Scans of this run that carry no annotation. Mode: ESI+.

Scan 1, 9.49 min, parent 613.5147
295.2051 ; intensité 1000
296.2079 ; intensité 435
321.2628 ; intensité 257
339.2611 ; intensité 344
339.3004 ; intensité 327
343.2933 ; intensité 319
349.2840 ; intensité 405
357.2715 ; intensité 240
367.2992 ; intensité 241
368.2814 ; intensité 345
385.3048 ; intensité 738
403.3141 ; intensité 611
486.2918 ; intensité 414
613.5151 ; intensité 387

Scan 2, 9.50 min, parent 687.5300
369.2547 ; intensité 280
375.2990 ; intensité 576
387.2631 ; intensité 309
405.2716 ; intensité 605
411.3249 ; intensité 939
423.2808 ; intensité 292
424.2776 ; intensité 292
429.3381 ; intensité 420
549.4885 ; intensité 508
570.4174 ; intensité 334
589.5280 ; intensité 281
684.5011 ; intensité 649
685.4951 ; intensité 367
687.5283 ; intensité 1000

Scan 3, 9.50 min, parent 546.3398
191.1448 ; intensité 1000
206.1005 ; intensité 838
206.2419 ; intensité 139
207.0971 ; intensité 245
210.1889 ; intensité 210
247.1525 ; intensité 115
340.2369 ; intensité 134
352.1434 ; intensité 177
355.2268 ; intensité 134
371.2031 ; intensité 237
377.1860 ; intensité 171
385.1794 ; intensité 128
494.2153 ; intensité 133
543.3531 ; intensité 133

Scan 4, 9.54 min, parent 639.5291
223.1437 ; intensité 260
269.1504 ; intensité 342
339.2950 ; intensité 293
349.2859 ; intensité 509
357.2744 ; intensité 679
368.2850 ; intensité 339
375.2865 ; intensité 522
381.2743 ; intensité 283
385.3052 ; intensité 1000
386.3027 ; intensité 258
403.3139 ; intensité 545
411.3241 ; intensité 229
622.5208 ; intensité 267
639.5283 ; intensité 646

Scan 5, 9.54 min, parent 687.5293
211.1292 ; intensité 723
229.1450 ; intensité 485
339.1800 ; intensité 292
375.3067 ; intensité 307
385.3058 ; intensité 414
387.2633 ; intensité 301
391.2950 ; intensité 305
394.2903 ; intensité 283
405.2732 ; intensité 654
411.3210 ; intensité 561
423.2839 ; intensité 410
429.3302 ; intensité 449
439.2719 ; intensité 384
687.5321 ; intensité 1000

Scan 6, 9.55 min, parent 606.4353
258.1493 ; intensité 68
262.1449 ; intensité 54
276.1597 ; intensité 290
277.1596 ; intensité 63
304.1544 ; intensité 181
305.1562 ; intensité 115
322.1651 ; intensité 1000
323.1685 ; intensité 146
388.2858 ; intensité 84
430.3232 ; intensité 57
434.2907 ; intensité 278
435.2886 ; intensité 50
546.4114 ; intensité 91
606.4335 ; intensité 224

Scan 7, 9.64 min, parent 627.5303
325.2832 ; intensité 546
349.2883 ; intensité 515
353.2732 ; intensité 231
357.2694 ; intensité 225
357.3099 ; intensité 245
367.2985 ; intensité 243
371.2927 ; intensité 1000
372.2916 ; intensité 296
385.3105 ; intensité 314
389.3022 ; intensité 484
399.3254 ; intensité 360
403.3185 ; intensité 512
417.3336 ; intensité 305
627.5285 ; intensité 799

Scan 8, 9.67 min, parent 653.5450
321.2520 ; intensité 343
322.2372 ; intensité 146
339.2664 ; intensité 250
340.2520 ; intensité 307
349.2862 ; intensité 180
357.2748 ; intensité 1000
358.2701 ; intensité 128
368.2796 ; intensité 148
375.2846 ; intensité 469
385.3074 ; intensité 278
389.2984 ; intensité 161
411.3604 ; intensité 243
635.5294 ; intensité 129
653.5489 ; intensité 733

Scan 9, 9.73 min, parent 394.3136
167.9968 ; intensité 166
168.9954 ; intensité 183
193.1892 ; intensité 117
197.1904 ; intensité 120
231.2077 ; intensité 153
251.2366 ; intensité 122
254.2505 ; intensité 134
275.2745 ; intensité 138
281.2648 ; intensité 131
310.3129 ; intensité 563
311.3136 ; intensité 227
392.1976 ; intensité 126
392.3002 ; intensité 160
392.3855 ; intensité 1000

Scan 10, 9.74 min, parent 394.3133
191.1759 ; intensité 70
196.1778 ; intensité 43
210.1838 ; intensité 41
212.1978 ; intensité 58
224.2046 ; intensité 56
226.2133 ; intensité 53
275.2718 ; intensité 118
284.2906 ; intensité 54
293.2782 ; intensité 52
294.2908 ; intensité 73
310.3125 ; intensité 332
311.3151 ; intensité 82
392.2056 ; intensité 70
392.3888 ; intensité 1000

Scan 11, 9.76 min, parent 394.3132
161.0944 ; intensité 32
178.1691 ; intensité 43
184.1699 ; intensité 72
191.1771 ; intensité 56
195.1675 ; intensité 30
209.1894 ; intensité 53
224.2042 ; intensité 49
224.2298 ; intensité 39
275.2727 ; intensité 130
282.3207 ; intensité 38
293.2834 ; intensité 178
310.3094 ; intensité 195
336.2291 ; intensité 31
392.3883 ; intensité 1000

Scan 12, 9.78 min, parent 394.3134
167.9958 ; intensité 99
168.0184 ; intensité 69
169.9898 ; intensité 64
177.1617 ; intensité 72
183.1186 ; intensité 68
207.2038 ; intensité 79
217.1617 ; intensité 63
226.1247 ; intensité 112
238.2192 ; intensité 76
287.2424 ; intensité 68
293.2980 ; intensité 63
310.3096 ; intensité 400
392.1999 ; intensité 67
392.3863 ; intensité 1000

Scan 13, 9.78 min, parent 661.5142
339.2988 ; intensité 233
349.2854 ; intensité 497
350.2819 ; intensité 251
367.2954 ; intensité 506
368.2802 ; intensité 395
383.2951 ; intensité 150
385.3065 ; intensité 892
386.3076 ; intensité 202
391.2961 ; intensité 139
403.3123 ; intensité 510
413.2740 ; intensité 152
549.4438 ; intensité 197
646.5101 ; intensité 137
661.5147 ; intensité 1000

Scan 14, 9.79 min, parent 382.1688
165.9830 ; intensité 26
166.9850 ; intensité 29
169.9949 ; intensité 16
199.9670 ; intensité 1000
200.9687 ; intensité 54
201.9609 ; intensité 174
284.2945 ; intensité 118
285.1635 ; intensité 16
285.3011 ; intensité 34
296.1596 ; intensité 19
340.3119 ; intensité 17
340.3584 ; intensité 38
341.3557 ; intensité 21
380.3905 ; intensité 20

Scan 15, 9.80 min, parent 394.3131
167.9940 ; intensité 249
180.0867 ; intensité 66
191.1844 ; intensité 78
196.1726 ; intensité 67
199.9653 ; intensité 165
217.1700 ; intensité 82
223.2057 ; intensité 114
254.2423 ; intensité 70
266.2459 ; intensité 124
292.3053 ; intensité 95
310.3070 ; intensité 147
311.3144 ; intensité 82
379.3105 ; intensité 89
392.3889 ; intensité 1000

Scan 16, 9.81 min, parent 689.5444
308.1443 ; intensité 199
349.2869 ; intensité 284
385.3047 ; intensité 588
386.3050 ; intensité 212
403.3148 ; intensité 370
419.3265 ; intensité 197
575.4619 ; intensité 181
576.3501 ; intensité 207
628.4552 ; intensité 214
629.4617 ; intensité 199
686.4556 ; intensité 303
687.4595 ; intensité 243
687.5244 ; intensité 289
689.5474 ; intensité 1000

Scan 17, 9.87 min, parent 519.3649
219.0975 ; intensité 98
251.0463 ; intensité 320
251.1811 ; intensité 96
252.0526 ; intensité 170
295.1096 ; intensité 106
307.1087 ; intensité 111
307.1400 ; intensité 119
350.2847 ; intensité 179
352.3269 ; intensité 92
377.1838 ; intensité 109
407.2421 ; intensité 523
516.4594 ; intensité 165
517.4726 ; intensité 165
519.3653 ; intensité 1000

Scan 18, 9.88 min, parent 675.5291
346.1966 ; intensité 303
347.2679 ; intensité 208
351.2973 ; intensité 205
352.2827 ; intensité 210
365.2809 ; intensité 339
366.2609 ; intensité 405
383.2868 ; intensité 958
384.2739 ; intensité 212
387.3164 ; intensité 188
401.3029 ; intensité 592
411.3521 ; intensité 263
561.4472 ; intensité 459
657.5156 ; intensité 188
675.5291 ; intensité 1000

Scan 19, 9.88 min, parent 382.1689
165.9770 ; intensité 44
166.9853 ; intensité 95
199.9656 ; intensité 993
200.9707 ; intensité 75
201.9602 ; intensité 118
230.2322 ; intensité 12
284.2965 ; intensité 95
285.2940 ; intensité 23
298.3102 ; intensité 1000
299.3131 ; intensité 256
300.3196 ; intensité 50
309.2334 ; intensité 11
341.3296 ; intensité 12
380.3890 ; intensité 178

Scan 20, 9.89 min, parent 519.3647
183.1067 ; intensité 146
251.0474 ; intensité 812
305.2127 ; intensité 148
307.1056 ; intensité 282
310.3394 ; intensité 130
334.3524 ; intensité 148
349.2652 ; intensité 137
363.1769 ; intensité 190
382.3177 ; intensité 128
407.2319 ; intensité 227
408.2588 ; intensité 180
517.3899 ; intensité 198
517.5208 ; intensité 361
519.3632 ; intensité 1000

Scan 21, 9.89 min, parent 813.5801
233.1707 ; intensité 268
362.1625 ; intensité 256
380.1707 ; intensité 267
389.2475 ; intensité 256
679.4600 ; intensité 236
687.3406 ; intensité 232
719.5018 ; intensité 767
720.4955 ; intensité 559
721.5115 ; intensité 1000
722.5429 ; intensité 241
739.5308 ; intensité 253
795.5520 ; intensité 251
798.5290 ; intensité 229
811.5831 ; intensité 410

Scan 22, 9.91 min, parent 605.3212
170.9699 ; intensité 349
181.0433 ; intensité 1000
213.0175 ; intensité 445
297.1041 ; intensité 97
320.1799 ; intensité 163
432.3161 ; intensité 221
437.2173 ; intensité 115
490.3100 ; intensité 142
548.2840 ; intensité 155
558.5416 ; intensité 118
571.4491 ; intensité 105
602.4404 ; intensité 319
603.4457 ; intensité 233
603.5348 ; intensité 179

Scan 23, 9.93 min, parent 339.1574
167.9938 ; intensité 51
212.2444 ; intensité 43
225.1547 ; intensité 44
256.2650 ; intensité 1000
256.2983 ; intensité 58
257.2682 ; intensité 67
258.2627 ; intensité 53
284.2892 ; intensité 40
296.3255 ; intensité 41
298.3452 ; intensité 40
336.3239 ; intensité 21
337.2689 ; intensité 17
337.3525 ; intensité 53

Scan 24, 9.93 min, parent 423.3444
167.9979 ; intensité 558
217.1600 ; intensité 521
246.1949 ; intensité 430
284.2737 ; intensité 679
299.1554 ; intensité 424
314.1940 ; intensité 485
353.2096 ; intensité 1000
366.3676 ; intensité 630
381.4000 ; intensité 436
382.4279 ; intensité 467
389.1847 ; intensité 418
392.3966 ; intensité 485
420.4468 ; intensité 934
421.2401 ; intensité 746

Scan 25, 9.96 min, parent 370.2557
176.0527 ; intensité 46
190.0645 ; intensité 52
202.0680 ; intensité 41
204.0835 ; intensité 73
232.1119 ; intensité 51
246.1312 ; intensité 88
272.1456 ; intensité 81
274.1629 ; intensité 42
285.2939 ; intensité 102
286.1618 ; intensité 60
286.3042 ; intensité 59
300.1749 ; intensité 64
314.1937 ; intensité 51
370.2560 ; intensité 1000

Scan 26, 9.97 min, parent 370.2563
199.9695 ; intensité 40
201.9591 ; intensité 52
204.0845 ; intensité 37
232.1162 ; intensité 60
260.1438 ; intensité 53
272.1507 ; intensité 40
274.1624 ; intensité 39
285.2953 ; intensité 101
286.1595 ; intensité 94
286.3038 ; intensité 72
300.1786 ; intensité 60
368.3174 ; intensité 35
368.4239 ; intensité 111
370.2554 ; intensité 1000

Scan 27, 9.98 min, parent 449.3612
167.9962 ; intensité 110
198.0754 ; intensité 100
207.0850 ; intensité 114
208.1323 ; intensité 106
231.2121 ; intensité 145
248.1302 ; intensité 142
263.1653 ; intensité 121
341.2521 ; intensité 96
388.3920 ; intensité 121
390.1933 ; intensité 106
429.4229 ; intensité 169
447.3889 ; intensité 157
447.4776 ; intensité 298
449.3560 ; intensité 1000

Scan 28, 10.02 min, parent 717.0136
233.1728 ; intensité 666
267.0858 ; intensité 500
273.2035 ; intensité 925
285.0993 ; intensité 544
307.0816 ; intensité 442
322.2553 ; intensité 442
371.2314 ; intensité 527
407.3009 ; intensité 463
593.3730 ; intensité 1000
683.5494 ; intensité 581
713.5531 ; intensité 578
713.5915 ; intensité 530
714.4669 ; intensité 855
714.5739 ; intensité 740

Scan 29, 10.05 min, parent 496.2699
167.9934 ; intensité 191
178.1749 ; intensité 245
209.0612 ; intensité 197
240.2343 ; intensité 321
254.2515 ; intensité 689
256.2501 ; intensité 260
261.2202 ; intensité 205
263.0302 ; intensité 199
296.2914 ; intensité 337
309.1090 ; intensité 199
351.1937 ; intensité 189
493.4666 ; intensité 172
494.4633 ; intensité 1000
494.5681 ; intensité 588

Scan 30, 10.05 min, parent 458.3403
203.0822 ; intensité 49
206.0946 ; intensité 47
216.1583 ; intensité 40
219.0375 ; intensité 43
219.1080 ; intensité 52
220.1129 ; intensité 1000
221.1171 ; intensité 265
256.2671 ; intensité 39
293.2230 ; intensité 39
314.2838 ; intensité 71
375.2507 ; intensité 93
455.4429 ; intensité 42
456.4539 ; intensité 133
458.3428 ; intensité 68

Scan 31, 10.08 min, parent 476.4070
167.9915 ; intensité 76
220.1646 ; intensité 586
222.1816 ; intensité 71
225.9786 ; intensité 86
233.0521 ; intensité 67
264.0559 ; intensité 66
281.1710 ; intensité 64
288.1303 ; intensité 68
310.2205 ; intensité 70
352.3653 ; intensité 108
388.2516 ; intensité 60
473.5168 ; intensité 65
474.4637 ; intensité 68
476.4086 ; intensité 1000

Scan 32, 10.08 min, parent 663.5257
235.2059 ; intensité 96
265.2503 ; intensité 94
339.3004 ; intensité 207
349.2839 ; intensité 452
350.2709 ; intensité 136
367.2954 ; intensité 476
368.2791 ; intensité 287
385.3043 ; intensité 1000
397.3406 ; intensité 172
403.3156 ; intensité 580
411.3211 ; intensité 98
552.3521 ; intensité 124
649.5491 ; intensité 96
663.5281 ; intensité 313

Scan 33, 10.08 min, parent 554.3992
169.0985 ; intensité 13
191.1423 ; intensité 195
192.1497 ; intensité 26
278.2876 ; intensité 13
282.2779 ; intensité 14
355.0721 ; intensité 17
388.1946 ; intensité 14
472.3160 ; intensité 82
473.3185 ; intensité 22
551.5182 ; intensité 20
551.6207 ; intensité 13
552.4630 ; intensité 18
552.5458 ; intensité 44
554.3979 ; intensité 1000

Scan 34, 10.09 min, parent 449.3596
179.9891 ; intensité 43
182.0129 ; intensité 47
193.1194 ; intensité 39
229.1992 ; intensité 33
283.3078 ; intensité 37
333.2706 ; intensité 66
337.2379 ; intensité 235
350.0520 ; intensité 33
367.3267 ; intensité 33
418.2285 ; intensité 37
446.4721 ; intensité 44
447.2899 ; intensité 33
447.4627 ; intensité 89
449.3582 ; intensité 1000

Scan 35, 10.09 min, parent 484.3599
205.0900 ; intensité 96
207.1203 ; intensité 146
208.1210 ; intensité 110
220.1108 ; intensité 1000
221.1140 ; intensité 254
241.1006 ; intensité 93
401.2653 ; intensité 81
451.4655 ; intensité 175
452.4841 ; intensité 68
465.3896 ; intensité 73
466.3947 ; intensité 72
481.4460 ; intensité 87
482.4731 ; intensité 130
484.3657 ; intensité 181

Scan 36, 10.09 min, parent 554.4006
191.1431 ; intensité 961
192.1452 ; intensité 105
261.1459 ; intensité 49
268.3058 ; intensité 44
300.2926 ; intensité 63
309.2780 ; intensité 40
394.2680 ; intensité 46
448.4250 ; intensité 44
472.3273 ; intensité 124
474.3203 ; intensité 45
527.4063 ; intensité 50
551.6275 ; intensité 58
552.5542 ; intensité 151
554.3988 ; intensité 1000

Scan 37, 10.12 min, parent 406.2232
166.9871 ; intensité 12
167.9921 ; intensité 257
168.9889 ; intensité 29
169.9944 ; intensité 15
179.0373 ; intensité 10
196.9416 ; intensité 14
247.2427 ; intensité 12
282.2801 ; intensité 19
326.3489 ; intensité 16
345.2380 ; intensité 10
364.3560 ; intensité 12
388.2112 ; intensité 18
403.4125 ; intensité 28
406.2224 ; intensité 1000

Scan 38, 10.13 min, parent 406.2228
166.9868 ; intensité 34
167.9964 ; intensité 227
168.0365 ; intensité 11
168.9982 ; intensité 33
169.9911 ; intensité 24
207.1345 ; intensité 12
208.0263 ; intensité 12
247.2442 ; intensité 14
282.3184 ; intensité 16
318.0829 ; intensité 14
326.3403 ; intensité 12
362.2095 ; intensité 11
388.2231 ; intensité 18
406.2225 ; intensité 1000

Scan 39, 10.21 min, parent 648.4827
190.1258 ; intensité 337
245.1163 ; intensité 412
286.1475 ; intensité 1000
287.1455 ; intensité 385
304.1560 ; intensité 893
322.1612 ; intensité 233
351.3003 ; intensité 562
352.2949 ; intensité 327
369.3074 ; intensité 367
370.3134 ; intensité 294
378.2282 ; intensité 611
462.2854 ; intensité 254
646.2544 ; intensité 371
646.6296 ; intensité 233

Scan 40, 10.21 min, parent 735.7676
195.1033 ; intensité 23
239.0922 ; intensité 52
368.3885 ; intensité 1000
369.3895 ; intensité 189
370.3923 ; intensité 30
563.3578 ; intensité 32
593.3727 ; intensité 29
621.3560 ; intensité 32
675.4766 ; intensité 55
676.4955 ; intensité 29
719.5034 ; intensité 43
720.5110 ; intensité 32
732.5423 ; intensité 49
733.4991 ; intensité 155

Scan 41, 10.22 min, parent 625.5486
237.2258 ; intensité 387
239.0577 ; intensité 338
309.2899 ; intensité 183
323.2670 ; intensité 200
333.2938 ; intensité 371
351.2994 ; intensité 933
352.2886 ; intensité 1000
369.3120 ; intensité 874
370.3105 ; intensité 412
371.3241 ; intensité 403
387.3221 ; intensité 222
623.4037 ; intensité 169
623.5311 ; intensité 192
625.5524 ; intensité 243

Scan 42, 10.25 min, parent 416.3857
197.1119 ; intensité 181
205.1252 ; intensité 153
220.0703 ; intensité 177
247.1501 ; intensité 106
254.2154 ; intensité 170
303.3012 ; intensité 172
309.2417 ; intensité 112
317.1696 ; intensité 101
344.3448 ; intensité 147
351.1936 ; intensité 140
371.2383 ; intensité 121
374.2467 ; intensité 140
414.4057 ; intensité 345
416.3897 ; intensité 1000

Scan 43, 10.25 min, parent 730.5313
193.0871 ; intensité 146
221.0797 ; intensité 60
237.0777 ; intensité 108
239.0900 ; intensité 297
240.0975 ; intensité 63
255.0857 ; intensité 87
257.1029 ; intensité 131
340.2173 ; intensité 51
452.3354 ; intensité 61
616.3724 ; intensité 50
618.3924 ; intensité 66
728.5044 ; intensité 268
728.6997 ; intensité 53
730.5222 ; intensité 1000

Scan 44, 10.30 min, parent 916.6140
232.1694 ; intensité 28
264.1956 ; intensité 45
333.1921 ; intensité 28
360.1783 ; intensité 40
378.1916 ; intensité 32
423.1725 ; intensité 33
838.5941 ; intensité 27
856.5823 ; intensité 74
912.6700 ; intensité 31
913.0645 ; intensité 34
913.6507 ; intensité 54
914.6072 ; intensité 281
914.7214 ; intensité 32
916.6122 ; intensité 1000

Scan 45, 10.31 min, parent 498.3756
207.1165 ; intensité 1000
208.1193 ; intensité 246
209.1270 ; intensité 22
223.1069 ; intensité 33
225.2030 ; intensité 22
241.1049 ; intensité 124
242.1050 ; intensité 27
254.2449 ; intensité 40
478.4365 ; intensité 23
481.4635 ; intensité 32
495.4771 ; intensité 38
495.5358 ; intensité 34
496.4453 ; intensité 42
496.4925 ; intensité 61

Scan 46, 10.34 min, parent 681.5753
347.2667 ; intensité 250
365.2808 ; intensité 295
366.2625 ; intensité 275
367.2965 ; intensité 235
383.2865 ; intensité 864
384.2897 ; intensité 236
385.3062 ; intensité 679
399.3164 ; intensité 435
401.3017 ; intensité 657
403.3131 ; intensité 409
411.3554 ; intensité 276
417.3349 ; intensité 339
679.5626 ; intensité 564
681.5724 ; intensité 1000

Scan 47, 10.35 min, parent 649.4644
213.0767 ; intensité 191
333.2903 ; intensité 68
351.3007 ; intensité 204
352.2877 ; intensité 144
369.3099 ; intensité 178
397.3385 ; intensité 70
477.3231 ; intensité 61
535.3235 ; intensité 178
537.3361 ; intensité 159
589.4412 ; intensité 172
590.4485 ; intensité 53
647.4510 ; intensité 377
647.5345 ; intensité 117
649.4640 ; intensité 1000

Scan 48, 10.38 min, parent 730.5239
250.1449 ; intensité 333
251.1488 ; intensité 82
293.1732 ; intensité 112
294.1336 ; intensité 190
312.1406 ; intensité 86
322.1979 ; intensité 102
340.2115 ; intensité 104
349.2403 ; intensité 102
350.2016 ; intensité 80
425.2746 ; intensité 139
477.3147 ; intensité 140
478.3216 ; intensité 77
727.5583 ; intensité 62
730.5228 ; intensité 1000

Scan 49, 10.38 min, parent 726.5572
208.1354 ; intensité 180
210.0759 ; intensité 120
250.1435 ; intensité 1000
251.1472 ; intensité 121
252.1534 ; intensité 77
294.1336 ; intensité 660
295.1336 ; intensité 123
312.1450 ; intensité 156
382.2227 ; intensité 242
424.2704 ; intensité 269
480.3269 ; intensité 81
554.4208 ; intensité 77
666.5283 ; intensité 233
723.5804 ; intensité 78

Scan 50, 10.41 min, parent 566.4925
198.2245 ; intensité 230
274.2226 ; intensité 177
277.2602 ; intensité 167
282.2846 ; intensité 245
310.3145 ; intensité 201
369.3137 ; intensité 175
436.4832 ; intensité 164
444.4695 ; intensité 196
548.4829 ; intensité 1000
549.4784 ; intensité 339
563.5408 ; intensité 244
563.5773 ; intensité 234
564.5513 ; intensité 186
566.4898 ; intensité 563

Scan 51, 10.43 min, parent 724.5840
235.2057 ; intensité 721
250.1416 ; intensité 1000
251.0941 ; intensité 803
294.1313 ; intensité 672
308.1504 ; intensité 655
340.2124 ; intensité 410
393.2740 ; intensité 905
394.2799 ; intensité 514
411.2834 ; intensité 393
429.2953 ; intensité 819
430.2991 ; intensité 428
452.3395 ; intensité 572
685.5056 ; intensité 811
686.5091 ; intensité 423

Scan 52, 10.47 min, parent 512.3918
175.0156 ; intensité 174
207.1158 ; intensité 762
253.2670 ; intensité 143
262.2522 ; intensité 156
268.2711 ; intensité 164
291.1649 ; intensité 190
422.4701 ; intensité 264
477.4817 ; intensité 166
494.5040 ; intensité 138
509.4102 ; intensité 146
509.5154 ; intensité 325
510.3515 ; intensité 133
510.5001 ; intensité 1000
510.5613 ; intensité 134

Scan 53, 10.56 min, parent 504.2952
167.9916 ; intensité 1000
170.0004 ; intensité 186
171.0120 ; intensité 178
177.1691 ; intensité 153
189.1598 ; intensité 149
251.0488 ; intensité 190
349.1180 ; intensité 215
391.0912 ; intensité 180
418.1777 ; intensité 155
463.1773 ; intensité 143
501.5203 ; intensité 280
502.3887 ; intensité 200
502.4633 ; intensité 407
502.5314 ; intensité 207

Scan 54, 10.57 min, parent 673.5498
351.3032 ; intensité 113
369.3115 ; intensité 187
387.3129 ; intensité 185
392.3062 ; intensité 119
404.3219 ; intensité 145
535.4706 ; intensité 457
559.4671 ; intensité 141
561.4423 ; intensité 231
657.5076 ; intensité 194
670.5708 ; intensité 141
670.6140 ; intensité 186
671.6148 ; intensité 190
671.7060 ; intensité 127
673.5439 ; intensité 1000

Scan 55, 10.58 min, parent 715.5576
257.2269 ; intensité 100
273.1980 ; intensité 143
399.2540 ; intensité 93
583.4637 ; intensité 82
589.4744 ; intensité 88
601.4869 ; intensité 162
602.4910 ; intensité 103
698.5507 ; intensité 95
711.5299 ; intensité 91
712.5257 ; intensité 278
712.6734 ; intensité 102
713.3851 ; intensité 134
713.5380 ; intensité 132
715.5591 ; intensité 1000

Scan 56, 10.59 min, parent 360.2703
228.0154 ; intensité 25
266.1086 ; intensité 20
300.2170 ; intensité 31
313.2051 ; intensité 10
344.1817 ; intensité 21
353.2683 ; intensité 25
358.3066 ; intensité 19
360.2704 ; intensité 1000

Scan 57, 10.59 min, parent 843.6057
255.2180 ; intensité 51
305.1505 ; intensité 91
489.3073 ; intensité 50
649.4911 ; intensité 77
671.4475 ; intensité 48
761.6120 ; intensité 137
762.6069 ; intensité 54
779.4838 ; intensité 52
783.5866 ; intensité 235
784.5883 ; intensité 172
785.5959 ; intensité 47
814.5002 ; intensité 49
841.6241 ; intensité 47
843.6031 ; intensité 1000

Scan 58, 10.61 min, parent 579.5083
305.2543 ; intensité 247
305.2910 ; intensité 309
333.2888 ; intensité 376
351.3005 ; intensité 777
369.3096 ; intensité 425
432.2634 ; intensité 258
433.2631 ; intensité 284
453.2327 ; intensité 266
465.3131 ; intensité 337
517.4274 ; intensité 260
576.5502 ; intensité 399
577.4479 ; intensité 1000
577.5397 ; intensité 258
579.5058 ; intensité 317

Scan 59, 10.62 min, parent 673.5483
337.2349 ; intensité 110
338.2398 ; intensité 108
370.2930 ; intensité 122
386.3099 ; intensité 200
387.3127 ; intensité 126
388.3153 ; intensité 106
535.4769 ; intensité 297
560.4626 ; intensité 106
655.5375 ; intensité 148
656.5178 ; intensité 108
670.5052 ; intensité 132
670.5734 ; intensité 122
671.5773 ; intensité 126
673.5513 ; intensité 1000

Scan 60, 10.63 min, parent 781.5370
255.2364 ; intensité 39
295.2664 ; intensité 78
334.2679 ; intensité 40
355.0655 ; intensité 98
395.3904 ; intensité 45
425.2289 ; intensité 39
525.2390 ; intensité 49
575.4222 ; intensité 130
709.4752 ; intensité 41
778.5369 ; intensité 61
779.4830 ; intensité 50
779.5421 ; intensité 75
779.6065 ; intensité 76
781.5399 ; intensité 1000

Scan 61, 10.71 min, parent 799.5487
229.0830 ; intensité 47
230.0879 ; intensité 19
305.1008 ; intensité 14
597.3154 ; intensité 12
673.4902 ; intensité 13
691.5084 ; intensité 20
705.5231 ; intensité 1000
706.5246 ; intensité 527
707.5244 ; intensité 127
721.4955 ; intensité 13
737.5515 ; intensité 17
796.5517 ; intensité 11
797.5265 ; intensité 30
797.6638 ; intensité 11

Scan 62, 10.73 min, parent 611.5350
225.2301 ; intensité 146
237.2166 ; intensité 197
301.1856 ; intensité 164
327.0718 ; intensité 218
351.3000 ; intensité 294
352.2807 ; intensité 254
357.2990 ; intensité 169
369.3053 ; intensité 483
453.2373 ; intensité 163
608.4150 ; intensité 1000
608.6163 ; intensité 165
609.3440 ; intensité 276
609.4252 ; intensité 870
609.5545 ; intensité 381

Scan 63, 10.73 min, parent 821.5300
712.4745 ; intensité 183
713.4832 ; intensité 202
714.4857 ; intensité 186
728.5065 ; intensité 121
729.5124 ; intensité 116
730.4831 ; intensité 573
745.5153 ; intensité 1000
746.5184 ; intensité 424
747.5256 ; intensité 117
759.5370 ; intensité 285
760.5292 ; intensité 158
817.6209 ; intensité 117
818.5816 ; intensité 166
819.5551 ; intensité 110

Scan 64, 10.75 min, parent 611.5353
215.1707 ; intensité 173
337.2761 ; intensité 166
337.3306 ; intensité 189
338.2721 ; intensité 182
351.2991 ; intensité 324
352.2909 ; intensité 286
355.3002 ; intensité 228
369.3072 ; intensité 180
370.2945 ; intensité 217
608.4206 ; intensité 937
608.5292 ; intensité 222
609.4266 ; intensité 1000
609.6080 ; intensité 250
611.5334 ; intensité 238

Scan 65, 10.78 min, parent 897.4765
200.1232 ; intensité 200
205.1255 ; intensité 134
337.2388 ; intensité 160
514.2582 ; intensité 148
527.2990 ; intensité 132
563.2290 ; intensité 1000
564.2265 ; intensité 354
565.2289 ; intensité 130
619.2830 ; intensité 570
620.2829 ; intensité 354
622.3097 ; intensité 138
675.3539 ; intensité 341
677.3593 ; intensité 154
731.4268 ; intensité 177

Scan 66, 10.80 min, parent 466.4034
183.0761 ; intensité 114
317.1475 ; intensité 54
340.3593 ; intensité 116
396.4226 ; intensité 1000
397.4212 ; intensité 138
412.4854 ; intensité 110
432.4311 ; intensité 82
449.4847 ; intensité 92
464.4122 ; intensité 82

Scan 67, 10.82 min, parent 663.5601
265.2498 ; intensité 92
339.2981 ; intensité 110
349.2841 ; intensité 438
350.2732 ; intensité 178
367.2905 ; intensité 254
368.2782 ; intensité 241
383.3269 ; intensité 74
385.3055 ; intensité 1000
386.2893 ; intensité 102
397.3407 ; intensité 176
403.3166 ; intensité 379
429.3295 ; intensité 119
608.5032 ; intensité 84
649.5468 ; intensité 90

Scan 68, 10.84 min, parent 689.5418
365.3120 ; intensité 91
375.3004 ; intensité 62
377.3101 ; intensité 57
393.3050 ; intensité 233
394.2935 ; intensité 171
411.3146 ; intensité 286
429.3484 ; intensité 103
453.2199 ; intensité 72
575.4627 ; intensité 286
576.4677 ; intensité 86
657.5608 ; intensité 67
672.5514 ; intensité 59
687.5172 ; intensité 130
689.5418 ; intensité 1000

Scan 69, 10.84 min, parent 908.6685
231.1677 ; intensité 447
266.2113 ; intensité 932
298.2693 ; intensité 473
335.2326 ; intensité 991
369.2132 ; intensité 298
395.2892 ; intensité 611
404.2571 ; intensité 676
413.2960 ; intensité 330
422.2605 ; intensité 1000
423.2607 ; intensité 276
494.3581 ; intensité 419
512.3779 ; intensité 275
521.3420 ; intensité 266
625.4445 ; intensité 575

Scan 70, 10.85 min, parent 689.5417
375.2982 ; intensité 154
393.3035 ; intensité 114
394.2967 ; intensité 121
397.3512 ; intensité 149
411.3299 ; intensité 189
429.3296 ; intensité 260
575.4586 ; intensité 469
576.4716 ; intensité 110
671.5297 ; intensité 134
672.5222 ; intensité 124
686.5297 ; intensité 115
686.6531 ; intensité 137
687.5167 ; intensité 462
689.5376 ; intensité 1000

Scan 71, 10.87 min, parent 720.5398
241.1937 ; intensité 63
307.2633 ; intensité 58
324.1354 ; intensité 58
390.2567 ; intensité 99
463.3915 ; intensité 63
496.2880 ; intensité 157
548.3914 ; intensité 125
608.4144 ; intensité 595
609.4164 ; intensité 329
609.7892 ; intensité 76
685.5219 ; intensité 104
717.5739 ; intensité 109
718.6160 ; intensité 67
720.5383 ; intensité 1000

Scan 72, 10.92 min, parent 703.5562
409.2936 ; intensité 23
587.4691 ; intensité 26
589.4810 ; intensité 178
590.4854 ; intensité 107
591.4784 ; intensité 27
669.5110 ; intensité 42
684.5119 ; intensité 22
685.5558 ; intensité 31
686.5347 ; intensité 90
700.4468 ; intensité 24
700.5568 ; intensité 32
701.5535 ; intensité 75
701.6152 ; intensité 24
703.5550 ; intensité 1000

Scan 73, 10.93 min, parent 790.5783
193.0596 ; intensité 59
294.0909 ; intensité 55
305.1497 ; intensité 122
348.1765 ; intensité 69
376.1755 ; intensité 91
417.2708 ; intensité 56
618.4304 ; intensité 119
619.4329 ; intensité 75
675.4804 ; intensité 61
678.4495 ; intensité 74
786.5780 ; intensité 172
787.5869 ; intensité 203
788.5868 ; intensité 116
790.5778 ; intensité 1000

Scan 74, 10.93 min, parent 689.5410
327.0768 ; intensité 79
375.3033 ; intensité 93
394.2946 ; intensité 79
411.3210 ; intensité 208
429.3343 ; intensité 114
565.3451 ; intensité 76
575.4658 ; intensité 244
576.4701 ; intensité 117
577.3710 ; intensité 276
578.3781 ; intensité 95
669.4103 ; intensité 142
671.5314 ; intensité 130
687.5164 ; intensité 75
689.5378 ; intensité 1000

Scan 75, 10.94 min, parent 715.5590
191.1395 ; intensité 51
215.0467 ; intensité 100
399.2516 ; intensité 49
419.2879 ; intensité 109
456.2875 ; intensité 50
465.3685 ; intensité 57
601.4740 ; intensité 106
712.5771 ; intensité 113
712.6757 ; intensité 53
713.3809 ; intensité 53
713.4913 ; intensité 61
713.5196 ; intensité 64
713.5659 ; intensité 83
715.5572 ; intensité 1000

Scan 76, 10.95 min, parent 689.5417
241.0685 ; intensité 78
375.2996 ; intensité 63
411.3205 ; intensité 170
543.2682 ; intensité 63
565.3455 ; intensité 144
575.4680 ; intensité 269
577.3721 ; intensité 342
578.3722 ; intensité 70
591.3649 ; intensité 106
669.4014 ; intensité 192
670.4110 ; intensité 129
671.5361 ; intensité 89
672.5174 ; intensité 68
689.5375 ; intensité 1000

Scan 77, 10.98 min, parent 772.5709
267.0937 ; intensité 61
335.2177 ; intensité 378
336.2261 ; intensité 81
391.2791 ; intensité 425
499.2997 ; intensité 64
503.3506 ; intensité 59
660.4433 ; intensité 89
713.5272 ; intensité 70
737.5328 ; intensité 100
768.6445 ; intensité 73
769.4803 ; intensité 94
769.5829 ; intensité 120
770.5670 ; intensité 151
772.5692 ; intensité 1000

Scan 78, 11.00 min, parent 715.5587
177.0594 ; intensité 110
191.1465 ; intensité 203
215.0484 ; intensité 287
271.1063 ; intensité 283
309.0943 ; intensité 203
429.2592 ; intensité 116
601.4851 ; intensité 164
602.4880 ; intensité 137
697.5333 ; intensité 119
698.5361 ; intensité 165
712.5328 ; intensité 255
713.5745 ; intensité 153
713.6833 ; intensité 145
715.5574 ; intensité 1000

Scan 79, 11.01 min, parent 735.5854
279.1301 ; intensité 168
329.2433 ; intensité 102
391.2610 ; intensité 1000
392.2613 ; intensité 213
409.2716 ; intensité 474
493.3983 ; intensité 124
521.3951 ; intensité 500
522.4037 ; intensité 178
539.4048 ; intensité 137
624.4636 ; intensité 114
651.5293 ; intensité 312
652.5327 ; intensité 106
733.5070 ; intensité 281
735.5891 ; intensité 486

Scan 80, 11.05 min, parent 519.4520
254.2496 ; intensité 547
255.2159 ; intensité 144
259.1021 ; intensité 116
266.2414 ; intensité 222
280.2515 ; intensité 250
294.2771 ; intensité 1000
354.3206 ; intensité 276
355.3229 ; intensité 136
386.2896 ; intensité 217
487.4600 ; intensité 196
504.3795 ; intensité 132
516.4598 ; intensité 147
517.4572 ; intensité 160
517.5173 ; intensité 242

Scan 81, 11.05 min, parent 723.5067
273.1391 ; intensité 58
583.3462 ; intensité 242
584.3531 ; intensité 154
685.5104 ; intensité 281
686.5095 ; intensité 142
687.5235 ; intensité 93
720.5403 ; intensité 58
720.5716 ; intensité 70
720.6270 ; intensité 57
721.4531 ; intensité 65
721.5547 ; intensité 66
721.6003 ; intensité 61
721.7411 ; intensité 141
723.5065 ; intensité 1000

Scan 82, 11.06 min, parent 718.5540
191.1422 ; intensité 624
215.0472 ; intensité 985
216.0488 ; intensité 259
271.1097 ; intensité 732
272.1155 ; intensité 210
309.0865 ; intensité 601
365.1509 ; intensité 185
366.1636 ; intensité 180
602.4816 ; intensité 233
685.5098 ; intensité 399
697.5504 ; intensité 305
715.5584 ; intensité 1000
716.5496 ; intensité 740
716.6100 ; intensité 315

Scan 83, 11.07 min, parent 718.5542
191.1418 ; intensité 530
215.0470 ; intensité 1000
271.1098 ; intensité 564
272.1136 ; intensité 150
309.0873 ; intensité 308
365.1493 ; intensité 446
383.1637 ; intensité 146
685.5107 ; intensité 159
686.5074 ; intensité 193
715.5631 ; intensité 263
715.6793 ; intensité 168
716.5638 ; intensité 479
716.7116 ; intensité 136
718.5622 ; intensité 243

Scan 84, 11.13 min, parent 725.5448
177.0632 ; intensité 112
197.0830 ; intensité 95
206.1194 ; intensité 83
235.1172 ; intensité 82
399.2519 ; intensité 122
583.3457 ; intensité 131
669.5146 ; intensité 74
670.5336 ; intensité 95
685.4940 ; intensité 67
686.5145 ; intensité 91
723.4987 ; intensité 280
723.5425 ; intensité 133
723.5880 ; intensité 122
725.5407 ; intensité 1000

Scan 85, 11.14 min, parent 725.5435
177.1649 ; intensité 68
194.0876 ; intensité 65
197.0820 ; intensité 179
315.3070 ; intensité 63
583.3494 ; intensité 83
669.5114 ; intensité 230
686.5084 ; intensité 109
707.5440 ; intensité 65
722.5495 ; intensité 128
722.6444 ; intensité 73
723.5056 ; intensité 423
723.5883 ; intensité 105
723.6581 ; intensité 70
725.5388 ; intensité 1000

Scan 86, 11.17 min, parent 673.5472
358.3113 ; intensité 114
378.2995 ; intensité 56
387.3181 ; intensité 50
391.2950 ; intensité 92
559.4682 ; intensité 224
560.4724 ; intensité 133
655.5314 ; intensité 60
656.5414 ; intensité 86
657.5112 ; intensité 51
670.5139 ; intensité 120
670.5784 ; intensité 74
671.4152 ; intensité 70
671.5300 ; intensité 71
673.5483 ; intensité 1000

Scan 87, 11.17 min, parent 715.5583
194.0134 ; intensité 182
215.0454 ; intensité 262
215.1794 ; intensité 187
399.2498 ; intensité 206
446.3931 ; intensité 185
461.2058 ; intensité 238
589.4864 ; intensité 236
601.4883 ; intensité 300
698.5448 ; intensité 190
711.5293 ; intensité 194
712.5215 ; intensité 327
713.5279 ; intensité 254
713.6867 ; intensité 200
715.5649 ; intensité 1000

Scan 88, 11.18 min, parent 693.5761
375.2988 ; intensité 385
393.3190 ; intensité 299
394.2971 ; intensité 264
397.3414 ; intensité 187
399.3204 ; intensité 438
411.3204 ; intensité 1000
412.3178 ; intensité 328
417.3306 ; intensité 245
429.3333 ; intensité 621
430.3366 ; intensité 256
676.5482 ; intensité 222
690.5459 ; intensité 649
691.5488 ; intensité 273
693.5739 ; intensité 907

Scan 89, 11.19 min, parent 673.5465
346.0627 ; intensité 55
374.2650 ; intensité 54
391.2901 ; intensité 102
392.2949 ; intensité 75
405.3237 ; intensité 61
559.4669 ; intensité 261
560.4773 ; intensité 165
655.5302 ; intensité 77
656.5132 ; intensité 176
670.5145 ; intensité 203
670.5646 ; intensité 107
670.6239 ; intensité 96
671.5195 ; intensité 95
673.5482 ; intensité 1000

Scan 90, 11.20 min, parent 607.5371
237.2215 ; intensité 248
239.0942 ; intensité 688
266.9933 ; intensité 255
268.9815 ; intensité 208
285.0057 ; intensité 390
299.0645 ; intensité 645
333.2905 ; intensité 421
351.3005 ; intensité 646
355.0677 ; intensité 1000
356.0712 ; intensité 400
369.3142 ; intensité 212
415.0336 ; intensité 212
416.0316 ; intensité 204
418.9971 ; intensité 247

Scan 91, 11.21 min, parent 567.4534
175.0136 ; intensité 417
176.0194 ; intensité 101
231.0789 ; intensité 1000
232.0785 ; intensité 145
233.0840 ; intensité 107
270.2684 ; intensité 81
508.4690 ; intensité 123
525.4263 ; intensité 83
546.5405 ; intensité 76
548.5475 ; intensité 78
564.5562 ; intensité 138
564.6361 ; intensité 108
565.5181 ; intensité 152
565.5528 ; intensité 177

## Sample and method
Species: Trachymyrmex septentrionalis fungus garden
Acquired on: maXis
Material: fungus garden
Method: C18 reversed phase, ESI, maXis Q-TOF
Extract: dichloromethane/methanol
Project: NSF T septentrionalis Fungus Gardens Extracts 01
